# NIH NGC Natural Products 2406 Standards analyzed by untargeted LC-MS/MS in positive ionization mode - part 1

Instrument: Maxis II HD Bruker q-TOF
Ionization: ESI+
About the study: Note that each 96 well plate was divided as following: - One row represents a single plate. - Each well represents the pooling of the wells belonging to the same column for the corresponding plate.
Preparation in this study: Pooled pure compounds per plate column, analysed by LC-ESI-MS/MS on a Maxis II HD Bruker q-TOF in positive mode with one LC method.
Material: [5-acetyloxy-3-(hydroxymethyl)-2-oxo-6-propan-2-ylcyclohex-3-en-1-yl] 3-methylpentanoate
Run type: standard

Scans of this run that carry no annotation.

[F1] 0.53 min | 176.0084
strong (>30%): 95.009 104.013
medium (5-30%): 86.003 86.995 106.999 116.004 116.994 125.010
weak (<5%): 76.999 79.000 95.998 110.043 116.042 116.090 118.002 124.987 130.007 146.010

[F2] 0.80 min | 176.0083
strong (>30%): 86.003 95.009 104.013 116.005
medium (5-30%): 86.992 95.998 97.004 125.009 146.007
weak (<5%): 77.001 97.898 106.999 107.018 107.989 108.009 110.895 116.992 136.955 143.978 156.982

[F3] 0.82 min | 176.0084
strong (>30%): 95.009 104.013
medium (5-30%): 86.004 86.994 108.008 116.005 125.008
weak (<5%): 77.988 86.022 86.980 94.980 95.032 95.998 97.000 107.991 108.990 110.110 113.015 116.110 120.956 134.912 137.002 146.008 146.073

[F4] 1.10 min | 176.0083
strong (>30%): 95.009
medium (5-30%): 76.999 86.002 86.991 87.996 95.999 104.013 107.990 116.004 125.007 146.006
weak (<5%): 78.058 82.949 107.006 108.088 108.996 117.992 118.955 134.977 152.951

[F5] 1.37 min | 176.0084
strong (>30%): 86.003 95.009 104.012
medium (5-30%): 76.998 86.991 87.988 96.002 125.011 136.997 146.008
weak (<5%): 87.101 88.010 89.998 96.959 99.003 107.990 116.005 116.134 118.000 120.000 127.006 138.972

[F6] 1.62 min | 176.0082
strong (>30%): 95.009
medium (5-30%): 79.024 86.005 87.000 95.999 104.012 116.004 125.010
weak (<5%): 76.998 77.988 86.975 89.978 91.071 97.996 102.954 109.991 118.917 146.005

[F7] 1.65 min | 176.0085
strong (>30%): 86.004 95.008 104.014
medium (5-30%): 77.986 78.992 86.990 95.999 106.998 116.002 116.993 146.006
weak (<5%): 83.974 86.089 89.986 92.973 94.911 96.994 100.983 107.992 108.012 117.995 125.009 136.972

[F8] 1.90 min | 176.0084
strong (>30%): 95.009 104.014 116.006
medium (5-30%): 86.002 86.992 96.006 97.010 125.010 146.009
weak (<5%): 74.013 77.013 77.988 78.937 86.071 86.966 87.998 99.003 100.880 106.994 107.987 109.986 116.047 118.946 118.987 119.950 127.006 129.008 137.000 138.966

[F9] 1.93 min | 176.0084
strong (>30%): 95.008 104.015
medium (5-30%): 86.003 86.994 87.992 95.999 116.005 125.012 146.007
weak (<5%): 76.996 85.977 87.043 97.970 97.994 118.000 120.959 121.011

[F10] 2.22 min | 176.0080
strong (>30%): 95.008
medium (5-30%): 76.998 86.003 86.996 96.002 104.014 105.013 109.987 116.005 125.011 146.009
weak (<5%): 77.988 78.992 97.994 102.948 107.000 107.990 118.003 125.981

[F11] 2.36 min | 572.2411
strong (>30%): 279.038 404.195 494.227 494.727
medium (5-30%): 83.085 95.084 219.014 237.026 255.036 280.043 321.047 353.179 386.199 404.696 413.202 425.199 434.209 434.711 495.236
weak (<5%): 137.094 173.095 236.986 267.186 281.032 290.126 294.149 297.056 362.148 362.177 371.158 380.683 391.299 402.195 413.715 485.227 503.234

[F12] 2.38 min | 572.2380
strong (>30%): 279.039 434.209 494.226 494.732
medium (5-30%): 98.977 131.084 219.014 237.030 255.033 261.031 278.969 280.048 288.132 321.054 323.144 353.185 356.655 362.185 363.298 368.693 374.189 386.187 404.199 404.696 413.204 413.699 425.203 434.708 476.229 495.230 539.217
weak (<5%): 128.988 147.114 233.139 249.051 369.172
